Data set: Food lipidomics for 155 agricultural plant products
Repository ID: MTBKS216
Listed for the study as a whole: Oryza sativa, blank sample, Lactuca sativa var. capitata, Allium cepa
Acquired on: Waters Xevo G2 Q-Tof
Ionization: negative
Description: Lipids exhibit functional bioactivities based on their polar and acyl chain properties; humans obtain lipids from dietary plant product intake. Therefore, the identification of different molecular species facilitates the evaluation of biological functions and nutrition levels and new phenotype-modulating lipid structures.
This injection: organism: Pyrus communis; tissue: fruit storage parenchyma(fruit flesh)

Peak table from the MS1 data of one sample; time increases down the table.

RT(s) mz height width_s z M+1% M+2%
699 127.054 1.4e2 4 - - -
699 322.711 4.4e2 2 - - -
700 693.443 4.4e2 1 - - -
700 261.888 1.3e2 3 - - -
700 119.948 2.1e2 2 - - -
700 195.815 2.9e2 2 - - -
700 123.057 1.4e2 1 - - -
700 221.843 2.8e2 2 - - -
700 133.008 1.7e2 1 - - -
701 119.025 1.6e2 2 - - -
701 669.455 5.2e2 3 - - -
701 162.890 1.4e2 2 - - -
701 691.438 2.7e2 3 - - -
701 197.805 2.3e2 4 - - -
701 732.438 1.7e2 2 - - -
701 148.050 1.7e2 2 - - -
701 106.040 3.3e2 1 - - -
701 430.627 1.4e2 1 - - -
702 101.932 1.2e2 1 - - -
702 121.045 2.7e2 3 - - -
702 159.894 1.8e2 2 - - -
702 127.047 1.4e2 2 - - -
702 695.463 4.0e2 3 - - -
703 322.713 4.0e2 2 - - -
703 130.042 2.1e2 1 - - -
703 221.844 1.9e2 1 - - -
703 124.050 1.9e2 3 - - -
703 320.712 3.8e2 3 - - -
703 691.442 3.3e2 2 - - -
703 197.812 4.0e2 1 - - -
704 299.197 4.2e2 3 - - -
704 133.013 3.0e2 2 - - -
704 123.055 2.8e2 1 - - -
704 695.474 2.6e2 2 - - -
704 195.806 2.4e2 1 - - -
704 243.899 2.2e2 2 - - -
704 669.469 2.7e2 1 - - -
704 195.811 1.9e2 2 - - -
704 692.430 1.7e2 2 - - -
705 671.470 2.8e2 1 - - -
705 134.035 1.6e2 2 - - -
706 162.840 1.7e2 2 - - -
706 182.836 1.8e2 3 - - -
706 299.197 3.8e2 3 - - -
707 221.841 1.4e2 3 - - -
707 243.954 1.2e2 2 - - -
707 127.053 2.3e2 2 - - -
708 107.028 3.4e2 2 - - -
708 142.881 2.5e2 3 - - -
708 187.943 2.2e2 3 - - -
708 300.210 2.0e2 2 - - -
708 195.812 1.8e2 3 - - -
708 134.893 1.6e2 2 - - -
708 216.883 1.1e2 3 - - -
709 697.482 2.6e2 2 - - -
709 671.468 2.5e2 2 - - -
710 106.040 1.4e2 2 - - -
710 322.717 2.9e2 3 - - -
710 243.905 1.6e2 1 - - -
710 257.815 1.1e2 3 - - -
710 124.054 3.2e2 1 - - -
711 197.810 2.6e2 2 - - -
711 245.949 1.3e2 1 - - -
711 322.713 4.6e2 2 - - -
711 221.841 2.2e2 1 - - -
711 159.975 1.3e2 1 - - -
711 144.883 3.6e2 2 - - -
712 671.471 2.7e2 2 - - -
712 195.808 2.7e2 2 - - -
712 144.879 3.2e2 3 - - -
712 485.284 1.8e2 1 - - -
712 136.050 1.5e2 2 - - -
712 106.039 1.3e2 4 - - -
713 754.421 3.7e2 2 - - -
713 219.843 2.5e2 2 - - -
713 245.898 1.9e2 3 - - -
713 159.894 1.4e2 2 - - -
713 199.804 5.1e2 2 - - -
713 119.944 1.2e2 2 - - -
714 320.714 4.4e2 2 - - -
714 197.807 2.6e2 2 - - -
714 107.020 2.0e2 2 - - -
714 157.932 1.6e2 2 - - -
714 261.891 1.5e2 1 - - -
714 121.041 1.3e2 2 - - -
714 195.812 2.1e2 2 - - -
715 669.446 3.3e2 4 - - -
715 758.471 1.3e2 1 - - -
715 671.471 2.2e2 2 - - -
715 299.203 4.4e2 4 - - -
715 695.464 4.2e2 2 - - -
715 187.942 1.5e2 2 - - -
716 136.048 2.1e2 3 - - -
716 119.025 2.1e2 2 - - -
716 133.014 1.7e2 2 - - -
716 670.453 2.8e2 3 - - -
716 322.716 3.7e2 2 - - -
716 320.716 3.9e2 1 - - -
716 219.845 3.5e2 3 - - -
716 142.881 3.2e2 1 - - -
716 137.036 1.6e2 2 - - -
716 159.970 1.4e2 1 - - -
717 324.716 5.1e2 1 - - -
717 319.224 4.5e2 1 - - -
717 318.720 1.7e2 3 - - -
717 697.483 2.3e2 1 - - -
718 691.428 4.4e2 2 - - -
718 286.757 4.0e2 1 - - -
718 182.859 1.8e2 2 - - -
718 299.203 4.0e2 3 - - -
719 219.849 3.9e2 3 - - -
719 693.453 3.0e2 2 - - -
719 107.022 1.4e2 2 - - -
720 195.813 3.9e2 2 - - -
720 101.931 1.7e2 4 - - -
720 144.878 3.5e2 4 - - -
720 322.718 3.2e2 3 - - -
720 671.466 2.6e2 5 - - -
720 130.993 1.2e2 2 - - -
721 257.820 1.5e2 1 - - -
721 187.943 2.3e2 5 - - -
721 320.716 4.2e2 4 - - -
721 695.477 2.8e2 4 - - -
721 144.882 2.6e2 3 - - -
721 106.042 1.6e2 2 - - -
722 133.014 2.8e2 2 - - -
722 137.007 1.4e2 1 - - -
722 261.888 1.4e2 2 - - -
722 102.931 3.4e2 2 - - -
722 319.234 1.7e2 2 - - -
722 286.761 1.2e2 2 - - -
722 692.440 1.2e2 2 - - -
722 146.965 5.0e2 3 - - -
723 146.879 1.3e2 3 - - -
723 221.844 2.2e2 3 - - -
723 324.708 1.8e2 3 - - -
723 696.475 1.6e2 4 - - -
723 691.439 2.6e2 1 - - -
724 197.810 2.3e2 5 - - -
724 148.050 2.3e2 2 - - -
724 139.008 1.4e2 3 - - -
724 160.838 1.5e2 2 - - -
725 137.033 1.6e2 2 - - -
725 669.455 2.8e2 4 - - -
725 693.444 2.3e2 2 - - -
725 124.052 1.8e2 1 - - -
725 134.036 1.4e2 1 - - -
726 133.017 3.4e2 2 - - -
726 106.041 2.1e2 2 - - -
726 187.947 1.5e2 2 - - -
726 671.462 2.0e2 6 - - -
726 121.030 1.2e2 3 - - -
727 669.434 2.3e2 3 1 53 -
727 123.055 1.5e2 2 - - -
727 100.935 4.9e2 3 - - -
727 695.469 5.0e2 2 - - -
727 146.972 3.6e2 2 - - -
728 695.460 4.2e2 2 - - -
729 318.722 2.8e2 3 - - -
729 121.038 1.9e2 1 - - -
729 221.834 1.8e2 3 - - -
729 133.013 2.6e2 3 - - -
729 187.946 1.9e2 4 - - -
729 201.955 1.9e2 4 - - -
729 160.846 1.1e2 3 - - -
730 123.060 2.6e2 2 - - -
730 136.053 2.5e2 2 - - -
730 187.942 1.3e2 3 - - -
730 157.931 1.4e2 2 - - -
731 243.901 2.3e2 3 - - -
731 195.814 2.8e2 3 - - -
731 133.011 2.0e2 1 - - -
732 324.711 2.8e2 2 - - -
732 197.813 4.0e2 2 - - -
732 162.846 1.4e2 2 - - -
732 322.717 3.6e2 4 - - -
732 299.205 3.5e2 1 - - -
733 324.718 3.8e2 1 - - -
733 671.472 1.2e2 2 - - -
734 138.021 3.1e2 2 - - -
734 197.807 3.1e2 4 - - -
734 157.056 2.2e2 2 - - -
734 696.473 1.4e2 4 - - -
734 199.803 1.2e2 3 - - -
734 669.454 3.9e2 2 - - -
734 318.722 1.5e2 2 - - -
734 300.206 2.4e2 2 - - -
735 219.846 2.1e2 4 - - -
735 121.041 1.6e2 4 - - -
735 670.458 1.2e2 2 - - -
735 124.054 2.9e2 2 - - -
735 324.712 3.8e2 3 - - -
736 319.218 2.5e2 2 - - -
736 485.276 1.2e2 3 - - -
736 144.885 3.2e2 3 - - -
736 691.440 4.2e2 5 - - -
736 142.882 3.1e2 2 - - -
736 182.836 2.0e2 3 - - -
737 693.450 2.9e2 3 - - -
737 161.897 1.2e2 2 - - -
